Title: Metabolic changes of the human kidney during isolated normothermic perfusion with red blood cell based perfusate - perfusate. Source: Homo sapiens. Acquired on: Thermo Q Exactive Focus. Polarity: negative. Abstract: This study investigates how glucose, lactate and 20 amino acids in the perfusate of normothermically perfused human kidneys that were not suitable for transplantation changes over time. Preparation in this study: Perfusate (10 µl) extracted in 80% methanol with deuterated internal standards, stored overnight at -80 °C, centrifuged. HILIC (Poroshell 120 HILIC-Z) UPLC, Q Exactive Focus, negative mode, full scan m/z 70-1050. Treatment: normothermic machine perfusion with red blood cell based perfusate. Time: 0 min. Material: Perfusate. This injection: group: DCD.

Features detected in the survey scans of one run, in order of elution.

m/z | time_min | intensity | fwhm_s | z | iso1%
386.038 | 11.61 | 7.4e4 | 3 | - | -
370.910 | 11.61 | 7.3e4 | 4 | - | -
170.970 | 11.61 | 3.3e4 | 2 | - | -
122.022 | 11.61 | 3.0e4 | 39 | - | -
202.948 | 11.63 | 6.2e4 | 3 | - | -
292.926 | 11.63 | 5.2e4 | 3 | - | -
154.014 | 11.63 | 4.2e4 | 18 | - | -
123.902 | 11.63 | 1.2e5 | 23 | - | -
294.915 | 11.63 | 1.0e5 | 6 | - | -
484.024 | 11.63 | 3.5e4 | 3 | - | -
143.970 | 11.63 | 3.1e4 | 11 | - | -
125.900 | 11.64 | 4.3e4 | 2 | - | -
156.892 | 11.64 | 1.2e5 | 2 | - | -
466.071 | 11.64 | 7.9e4 | 1 | - | -
162.982 | 11.64 | 6.6e4 | 208 | - | -
270.908 | 11.65 | 1.3e5 | 6 | - | -
641.029 | 11.66 | 5.7e4 | 2 | - | -
360.958 | 11.66 | 8.1e4 | 3 | - | -
839.813 | 11.66 | 7.9e4 | 2 | - | -
260.077 | 11.67 | 7.7e4 | 3 | - | -
450.900 | 11.67 | 5.5e4 | 2 | - | -
119.000 | 11.67 | 4.5e4 | 9 | - | -
212.912 | 11.67 | 1.6e5 | 4 | - | -
201.025 | 11.68 | 1.5e5 | 4 | - | -
111.000 | 11.68 | 7.0e4 | 160 | - | -
315.253 | 11.68 | 6.3e4 | 3 | - | -
467.046 | 11.68 | 2.3e5 | 9 | - | -
584.975 | 11.68 | 1.7e5 | 12 | 1 | 35
625.854 | 11.68 | 1.4e5 | 2 | - | -
974.273 | 11.68 | 1.0e5 | 3 | - | -
446.872 | 11.68 | 7.7e4 | 3 | - | -
276.880 | 11.69 | 1.1e5 | 4 | - | -
274.937 | 11.69 | 1.1e5 | 3 | - | -
165.040 | 11.69 | 1.3e5 | 3 | - | -
626.836 | 11.69 | 1.1e5 | 3 | - | -
76.978 | 11.69 | 1.0e5 | 2 | - | -
256.871 | 11.69 | 1.0e5 | 4 | - | -
813.964 | 11.70 | 1.6e5 | 3 | - | -
714.818 | 11.70 | 1.4e5 | 2 | - | -
161.045 | 11.71 | 9.8e4 | 3 | - | -
